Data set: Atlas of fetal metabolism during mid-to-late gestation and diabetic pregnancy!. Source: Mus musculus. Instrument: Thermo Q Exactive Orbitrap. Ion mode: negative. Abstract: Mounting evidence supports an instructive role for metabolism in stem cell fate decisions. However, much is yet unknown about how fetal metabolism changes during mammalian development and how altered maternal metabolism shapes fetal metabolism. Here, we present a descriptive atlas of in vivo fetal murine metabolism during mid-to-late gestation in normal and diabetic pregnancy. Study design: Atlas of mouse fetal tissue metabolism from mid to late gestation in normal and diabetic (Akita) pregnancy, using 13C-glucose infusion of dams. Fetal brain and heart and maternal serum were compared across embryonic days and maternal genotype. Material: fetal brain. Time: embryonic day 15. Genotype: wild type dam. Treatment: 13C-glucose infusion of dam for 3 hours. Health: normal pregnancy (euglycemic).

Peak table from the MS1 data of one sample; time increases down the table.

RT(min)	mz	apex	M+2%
9.70	742.0647	7.3e4	-
9.70	360.0077	7.2e4	-
9.70	519.0492	6.8e4	-
9.70	182.8973	5.6e4	-
9.70	521.0556	5.2e4	-
9.70	522.0586	4.9e4	-
9.70	520.0522	4.8e4	-
9.70	647.9123	3.9e4	-
9.70	770.0274	3.5e4	-
9.70	787.9908	3.4e4	-
9.70	160.9603	3.4e4	-
9.70	336.9983	2.7e4	-
9.70	460.1772	2.4e4	-
9.70	313.0332	2.1e4	-
9.70	200.0022	2.1e4	-
9.70	281.0028	2.0e4	-
9.70	126.0292	1.7e4	-
9.70	127.0747	1.3e4	-
9.75	393.0057	7.7e4	-
9.75	94.9913	4.9e4	-
9.75	262.9615	4.3e4	-
9.75	339.0344	4.1e4	-
9.75	373.0983	4.0e4	-
9.75	205.0336	3.8e4	-
9.75	388.9637	3.3e4	-
9.75	378.9793	2.9e4	-
9.75	260.1239	2.6e4	-
9.75	275.0869	2.3e4	-
9.75	288.1302	2.3e4	-
9.80	316.0326	1.7e5	-
9.80	565.1164	1.4e5	-
9.80	566.1201	1.3e5	26
9.80	407.0510	8.2e4	-
9.80	274.1396	7.1e4	-
9.80	569.1301	7.0e4	-
9.80	182.8953	5.8e4	-
9.80	545.0995	5.1e4	-
9.80	349.0522	2.8e4	-
9.80	182.9286	2.7e4	-
9.80	243.0618	2.5e4	-
9.80	550.9379	2.3e4	-
9.80	341.1074	2.1e4	-
9.80	184.8926	2.1e4	-
9.80	149.0074	2.0e4	-
9.86	182.9364	1.1e5	-
9.86	415.5186	7.5e4	-
9.86	810.0759	7.1e4	-
9.86	832.0517	5.7e4	-
9.86	479.0349	3.4e4	-
9.86	615.2561	1.8e4	-
9.86	158.0805	1.6e4	-
9.86	281.2473	1.2e4	-
9.91	461.0247	2.3e5	-
9.91	443.0141	1.5e5	-
9.91	495.1079	1.3e5	-
9.91	187.9940	1.2e5	-
9.91	423.0402	1.1e5	-
9.91	182.9873	1.0e5	-
9.91	288.0823	9.6e4	-
9.91	629.1534	9.5e4	-
9.91	545.1469	7.1e4	-
9.91	347.0455	6.8e4	-
9.91	129.0414	5.8e4	-
9.91	183.0296	5.8e4	-
9.91	194.9042	5.7e4	-
9.91	121.5178	5.5e4	-
9.91	475.0842	5.5e4	-
9.91	200.0547	5.3e4	-
9.91	444.1000	5.1e4	-
9.91	108.0362	5.1e4	-
9.91	130.5327	5.0e4	-
9.91	116.9267	4.8e4	-
9.91	118.9969	4.6e4	-
9.91	75.7706	4.2e4	-
9.91	244.0448	4.0e4	-
9.91	514.1686	3.8e4	-
9.91	443.0955	3.6e4	-
9.91	459.0635	3.4e4	-
9.91	445.0221	2.7e4	-
9.91	155.0440	2.7e4	-
9.91	156.0284	2.4e4	-
9.91	445.0067	2.3e4	-
9.91	521.0172	2.2e4	-
9.91	156.0649	2.1e4	-
9.91	236.1724	1.3e4	-
9.96	303.1398	1.2e5	-
9.96	303.0960	8.7e4	-
9.96	168.9795	8.0e4	-
9.96	516.0841	6.7e4	-
9.96	303.2235	6.4e4	-
9.96	513.1194	6.3e4	-
9.96	302.9442	5.2e4	-
9.96	303.0303	4.6e4	-
9.96	341.0287	4.0e4	-
9.96	182.9394	3.8e4	-
9.96	341.0371	3.1e4	-
9.96	263.0406	2.6e4	-
9.96	643.1138	2.2e4	-
9.96	285.1222	2.0e4	-
9.96	237.0902	1.9e4	-
9.96	160.0234	1.7e4	-
9.96	428.0958	1.6e4	-
9.96	236.9866	1.4e4	-
10.02	211.9949	1.1e5	-
10.02	330.0213	9.0e4	-
10.02	338.0645	6.5e4	-
10.02	381.0589	2.6e4	-
10.02	105.9342	2.3e4	-
10.02	213.1845	1.2e4	-
10.07	182.9548	8.5e4	-
10.07	593.1559	4.4e4	-
10.07	915.2315	4.1e4	-
10.07	937.2138	3.2e4	-
10.07	184.9527	2.7e4	-
10.07	184.0597	2.3e4	-
10.12	667.0613	1.5e5	60
10.12	271.0559	1.4e5	-
10.12	182.9546	9.3e4	-
10.12	569.5486	7.4e4	-
10.12	298.0230	6.8e4	-
10.12	380.0131	4.9e4	-
10.12	822.2291	4.7e4	-
10.12	333.0267	4.5e4	-
10.12	929.2083	3.2e4	-
10.12	580.5389	3.0e4	-
10.12	203.0420	2.8e4	-
10.12	152.7866	2.6e4	-
10.12	200.9847	2.5e4	-
10.12	641.1049	2.3e4	-
10.12	259.0115	2.3e4	-
10.12	329.0265	2.3e4	-
10.12	304.0604	1.9e4	-
10.12	853.2067	1.8e4	-
10.12	875.6245	1.6e4	-
10.12	752.1596	1.6e4	-
10.12	629.5281	1.5e4	-
10.12	747.0680	1.5e4	-
10.12	272.0875	1.4e4	-
10.12	144.0285	1.4e4	-
10.12	215.0657	1.3e4	-
10.18	709.1153	2.3e5	13
10.18	306.0656	1.7e5	-
10.18	731.0985	1.1e5	-
10.18	655.1066	8.4e4	-
10.18	318.0924	7.0e4	-
10.18	649.0938	6.6e4	28
10.18	611.1931	6.4e4	-
10.18	611.1826	5.4e4	-
10.18	393.0774	5.0e4	-
10.18	917.7176	4.4e4	-
10.18	630.1156	3.9e4	-
10.18	293.5327	3.8e4	-
10.18	306.5726	3.1e4	-
10.18	184.9514	2.9e4	-
10.18	70.3481	2.7e4	-
10.18	623.1229	2.1e4	-
10.18	966.7050	1.7e4	-
10.23	353.0027	2.0e5	-
10.23	588.0718	1.8e5	-
10.23	744.0803	1.1e5	-
10.23	371.5363	7.6e4	-
10.23	356.3855	6.5e4	-
10.23	275.0870	6.1e4	-
10.23	175.9969	5.3e4	-
10.23	254.9803	4.9e4	-
10.23	753.0803	3.1e4	-
10.23	210.0322	2.5e4	-
10.23	671.0748	2.0e4	-
10.23	682.1086	1.9e4	-
10.23	307.1498	1.6e4	-
10.23	199.0962	1.4e4	-
10.23	185.1168	1.2e4	-
10.28	210.9707	1.5e5	-
10.28	262.9520	1.3e5	-
10.28	204.9973	1.3e5	-
10.28	288.9483	1.1e5	-
10.28	610.1098	1.1e5	-
10.28	304.0772	5.3e4	-
10.28	351.0551	3.9e4	-
10.28	714.2405	3.9e4	-
10.28	209.9744	3.6e4	-
10.28	270.9375	3.4e4	-
10.28	281.0139	3.2e4	-
10.28	304.5515	2.9e4	-
10.28	248.0221	2.7e4	-
10.28	287.9519	2.6e4	-
10.28	267.0373	2.5e4	-
10.28	465.9796	1.9e4	-
10.28	119.0333	1.7e4	-
10.28	546.0719	1.4e4	-
10.28	123.9004	1.4e4	-
10.34	246.0606	1.4e5	-
10.34	365.0342	7.0e4	-
10.34	300.0380	6.9e4	-
10.34	201.1342	6.7e4	-
10.34	244.9511	6.6e4	-
10.34	186.9634	4.8e4	-
10.34	229.0452	3.8e4	-
10.34	390.9794	2.9e4	-
10.34	228.9197	2.8e4	-
10.34	208.9361	2.8e4	-
10.34	182.9793	2.6e4	-
10.34	312.0063	2.1e4	-
10.34	274.0556	1.7e4	-
10.34	116.9812	1.3e4	-
10.39	247.0559	1.8e5	-
10.39	401.0484	1.6e5	-
10.39	169.9835	8.4e4	-
10.39	313.0025	7.9e4	-
10.39	404.0415	6.5e4	-
10.39	330.8905	4.5e4	-
10.39	96.9617	4.0e4	-
10.39	96.9833	3.9e4	-
10.39	228.0497	2.3e4	-
10.39	184.9680	1.6e4	-
10.45	344.0275	1.6e5	-
10.45	348.9009	1.2e5	-
10.45	308.0465	8.9e4	-
10.45	196.9301	8.7e4	-
10.45	216.9169	8.6e4	-
10.45	158.9328	8.5e4	-
10.45	267.9512	8.2e4	-
10.45	282.9517	8.0e4	-
10.45	182.9557	7.6e4	-
10.45	97.9578	5.8e4	-
10.45	306.9962	5.6e4	-
10.45	271.9236	5.3e4	-
10.45	395.0856	5.3e4	-
10.45	272.9206	5.2e4	-
10.45	254.9025	5.0e4	-
10.45	272.9130	5.0e4	-
10.45	238.8903	4.8e4	-
10.45	176.9313	4.4e4	-
10.45	232.8819	4.2e4	-
10.45	336.8568	3.8e4	-
10.45	176.9250	3.8e4	-
10.45	152.9159	3.8e4	-
10.45	218.9035	3.7e4	-
10.45	136.9383	3.4e4	-
10.45	238.8994	3.4e4	-
10.45	175.9356	3.0e4	-
10.45	218.9427	2.8e4	-
10.45	224.9047	2.6e4	-
10.45	134.9142	2.6e4	-
10.45	79.9554	2.6e4	-
10.45	374.8971	2.4e4	-
10.45	253.9129	2.4e4	-
10.45	339.0251	2.4e4	-
10.45	136.9509	2.3e4	-
10.45	180.9412	2.3e4	-
10.45	336.8668	2.3e4	-
10.45	296.9202	2.0e4	-
10.45	192.9083	1.7e4	-
10.45	120.9361	1.3e4	-
10.45	603.9521	1.2e4	-
10.51	288.9858	1.7e5	28
10.51	254.9897	4.6e4	-
10.51	336.0145	3.7e4	-
10.51	273.0003	2.5e4	-
10.56	275.0161	5.0e4	-
10.56	580.9302	2.2e4	-
10.56	773.1939	1.7e4	-
10.56	278.0259	1.5e4	-
10.63	111.0183	3.8e4	-
10.63	240.9756	3.0e4	-
10.63	323.0268	3.0e4	-
10.63	463.9974	2.7e4	-
10.63	526.9241	2.4e4	-
10.63	276.0195	2.3e4	-
10.63	624.8866	2.3e4	-
10.63	586.0576	2.2e4	-
10.63	182.9759	2.2e4	-
10.63	487.9754	2.1e4	-
10.63	542.9257	1.9e4	-
10.63	542.8864	1.9e4	-
10.63	291.9957	1.7e4	-
10.63	512.9196	1.6e4	-
10.68	176.0177	2.4e5	-
10.68	402.9928	1.8e5	-
10.68	131.0243	1.3e5	-
10.68	85.0278	1.1e5	-
10.68	177.0212	8.6e4	-
10.68	526.9070	6.2e4	-
10.68	252.9582	6.0e4	-
10.68	374.9752	5.8e4	-
10.68	493.9429	5.7e4	-
10.68	86.0311	4.9e4	-
10.68	520.9041	4.8e4	-
10.68	371.9725	4.3e4	-
10.68	190.9997	3.7e4	-
10.68	290.9662	3.2e4	-
10.68	522.9381	3.1e4	-
10.68	310.9661	2.8e4	-
10.68	191.0327	2.7e4	-
10.68	300.9488	2.6e4	-
10.68	375.9786	2.5e4	-
10.68	158.9232	2.3e4	-
10.68	299.0049	1.9e4	-
10.68	273.4634	1.9e4	-
10.68	171.0757	1.7e4	-
10.68	220.5033	1.6e4	-
10.74	113.0137	1.8e5	-
10.74	372.9685	1.6e5	-
10.74	212.9877	1.4e5	-
10.74	230.9983	1.3e5	-
10.74	296.9986	1.3e5	-
10.74	87.0070	1.2e5	-
10.74	295.9954	1.2e5	-
10.74	182.9342	8.8e4	-
10.74	182.9877	8.8e4	-
10.74	604.0668	8.4e4	33
10.74	293.9959	8.0e4	26
10.74	373.9711	6.9e4	-
10.74	114.0171	6.1e4	-
10.74	233.0053	5.3e4	-
10.74	232.0016	5.0e4	-
10.74	298.0021	4.6e4	-
10.74	213.9916	4.6e4	-
10.74	217.0139	3.8e4	-
10.74	607.0761	3.0e4	-
10.74	265.4661	2.5e4	-
10.74	310.9768	2.4e4	-
10.74	610.0862	2.3e4	-
10.74	247.0083	2.0e4	-
10.74	215.9978	1.8e4	-
10.74	115.0205	1.7e4	-
10.74	200.9919	1.5e4	-
10.74	205.1583	1.5e4	-
10.74	126.9870	1.5e4	-
10.74	247.9794	1.4e4	-
10.80	366.0245	1.8e5	-
10.80	191.0878	1.1e5	-
10.80	213.0001	1.1e5	-
10.80	368.0313	6.0e4	-
10.80	369.0344	5.7e4	-
10.80	214.0034	5.2e4	-
10.80	193.0957	5.1e4	-
10.80	215.0071	5.0e4	-
10.80	214.9944	4.9e4	-
10.80	192.0918	4.9e4	-
10.80	88.0103	4.5e4	-
10.80	192.0142	4.1e4	-
10.80	372.0446	3.7e4	-
10.80	182.5080	3.5e4	-
10.80	252.9805	3.2e4	-
10.80	370.0378	2.6e4	-
10.80	246.9756	2.4e4	-
10.80	507.9341	1.7e4	-
10.80	214.9849	1.7e4	-
10.80	253.9835	1.6e4	-
10.80	236.9889	1.6e4	-
10.80	228.9740	1.6e4	-
10.80	332.9588	1.6e4	-
10.80	235.9856	1.5e4	-
10.80	405.0266	1.4e4	-
10.80	232.9959	1.4e4	-
10.80	219.0212	1.3e4	-
10.80	332.9469	1.2e4	-
10.85	262.0556	1.0e5	-
10.85	191.9945	6.0e4	-
10.85	193.0562	5.6e4	-
10.85	193.0164	4.4e4	-
10.85	234.9823	3.4e4	-
10.85	190.9829	2.6e4	-
10.85	192.9524	2.3e4	-
10.85	169.9925	2.1e4	-
10.85	194.0589	2.0e4	-
10.85	388.0065	1.8e4	-
10.85	154.9638	1.5e4	-
10.85	192.9880	1.5e4	-
10.91	345.0071	1.3e5	-
10.91	191.0478	1.3e5	-
10.91	343.0003	8.1e4	-
10.91	168.9893	7.0e4	-
10.91	190.9466	5.7e4	-
10.91	404.1290	3.1e4	-
10.91	191.9499	2.1e4	-
10.91	191.9850	1.2e4	-
10.97	341.9970	2.0e5	-
10.97	340.9936	1.9e5	-
10.97	503.9422	1.0e5	-
10.97	175.0231	7.6e4	-
10.97	360.9690	7.6e4	-
10.97	205.0335	6.6e4	-
10.97	344.0036	4.5e4	-
10.97	402.0089	4.4e4	-
10.97	264.9740	4.3e4	-
10.97	361.9725	3.5e4	-
10.97	363.9790	2.4e4	-
10.97	170.4940	2.3e4	-
10.97	244.0450	2.3e4	-
10.97	176.9344	1.9e4	-
10.97	366.9891	1.8e4	-
10.97	171.9990	1.7e4	-
10.97	300.4566	1.5e4	-
11.02	251.4684	1.9e5	-
11.02	249.1437	6.4e4	-
11.02	260.4738	3.8e4	-
11.02	525.0165	3.4e4	-
11.02	128.0700	3.4e4	-
